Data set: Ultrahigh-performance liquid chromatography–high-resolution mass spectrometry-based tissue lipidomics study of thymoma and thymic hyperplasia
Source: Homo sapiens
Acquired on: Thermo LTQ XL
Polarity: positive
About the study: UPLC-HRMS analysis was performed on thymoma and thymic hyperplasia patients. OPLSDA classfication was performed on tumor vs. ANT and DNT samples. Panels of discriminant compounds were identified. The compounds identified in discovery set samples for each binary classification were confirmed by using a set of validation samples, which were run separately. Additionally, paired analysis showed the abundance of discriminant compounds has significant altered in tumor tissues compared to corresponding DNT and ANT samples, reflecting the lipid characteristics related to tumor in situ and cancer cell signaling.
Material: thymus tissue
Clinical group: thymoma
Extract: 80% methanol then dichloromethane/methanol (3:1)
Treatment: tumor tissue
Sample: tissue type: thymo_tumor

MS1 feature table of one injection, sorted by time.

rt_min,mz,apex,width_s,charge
17.28,851.825,1.5e4,9,-
17.28,876.579,1.4e4,6,3
17.28,876.603,1.2e4,7,3
17.30,528.306,1.0e5,5,1
17.30,283.741,3.1e4,8,-
17.30,198.731,2.5e4,7,-
17.30,850.746,2.5e4,7,1
17.30,429.090,1.6e4,7,-
17.30,923.742,1.5e4,11,1
17.30,965.448,1.3e4,5,-
17.30,877.616,1.2e4,6,3
17.30,776.555,1.2e4,9,-
17.31,956.860,1.0e5,12,-
17.31,876.763,9.1e4,9,1
17.31,904.787,3.5e4,3,1
17.31,858.790,2.7e4,6,1
17.31,958.875,2.3e4,11,-
17.31,1128.925,2.1e4,6,1
17.31,855.739,1.9e4,7,1
17.31,906.812,1.4e4,5,-
17.31,930.801,1.3e4,11,-
17.31,814.687,1.0e4,5,-
17.31,884.801,1.0e4,6,-
17.31,198.738,9.8e3,13,-
17.33,832.774,1.7e4,6,-
17.33,794.938,9.8e3,7,-
17.34,196.853,1.9e4,5,-
17.34,572.254,1.1e4,6,-
17.34,980.860,1.0e4,7,-
17.36,886.820,1.4e4,7,1
17.37,838.784,1.1e5,10,1
17.37,860.805,2.3e4,7,1
17.37,196.856,1.6e4,3,-
17.39,916.829,7.9e4,8,1
17.39,478.291,4.9e4,7,1
17.39,982.876,1.9e4,8,1
17.39,700.525,1.6e4,7,1
17.40,944.859,3.4e4,8,1
17.40,834.789,1.3e4,9,1
17.44,504.306,1.4e4,6,1
17.45,857.754,1.3e4,7,1
17.45,726.542,9.9e3,8,-
17.47,1180.956,1.2e4,14,1
17.49,984.892,1.4e4,14,1
17.50,103.541,2.9e4,8,-
17.50,526.291,2.5e4,8,1
17.50,106.544,1.2e4,4,-
17.52,103.764,6.7e4,8,-
17.52,909.784,3.2e4,9,1
17.52,103.876,1.6e4,5,-
17.52,905.787,1.3e4,6,1
17.52,779.575,1.1e4,11,-
17.52,198.731,1.0e4,8,-
17.54,100.762,1.1e5,7,-
17.54,1104.925,3.0e4,8,1
17.54,925.757,1.4e4,6,1
17.55,883.770,2.0e4,7,1
17.55,496.338,1.9e4,8,1
17.55,905.867,1.9e4,4,1
17.55,904.884,1.7e4,8,1
17.55,1130.941,1.5e4,9,1
17.57,118.086,9.9e4,12,-
17.57,778.572,2.2e4,11,-
17.58,132.101,9.1e4,56,-
17.60,728.556,2.6e4,8,1
17.62,862.820,2.2e4,7,1
17.62,888.834,1.1e4,8,1
17.63,867.818,1.6e4,11,-
17.65,918.845,3.6e4,9,1
17.65,890.850,1.4e4,7,1
17.65,478.290,1.1e4,10,-
17.67,116.143,6.3e4,32,-
17.67,892.830,5.4e4,9,1
17.67,920.861,3.4e4,8,1
17.67,946.876,2.3e4,8,1
17.67,836.804,1.4e4,8,1
17.67,895.850,1.3e4,10,-
17.70,100.986,2.8e4,6,-
17.70,101.098,1.4e4,5,-
17.70,885.785,1.0e4,7,1
17.74,780.588,3.3e4,7,1
17.77,959.879,3.3e4,7,-
17.77,986.907,2.5e4,8,1
17.77,103.653,1.6e4,6,-
17.79,100.762,3.7e4,6,-
17.79,100.874,1.8e4,6,-
17.81,103.877,2.6e4,6,-
17.81,103.988,1.3e4,5,-
17.86,504.511,2.5e4,7,1
17.88,730.571,1.1e4,7,1
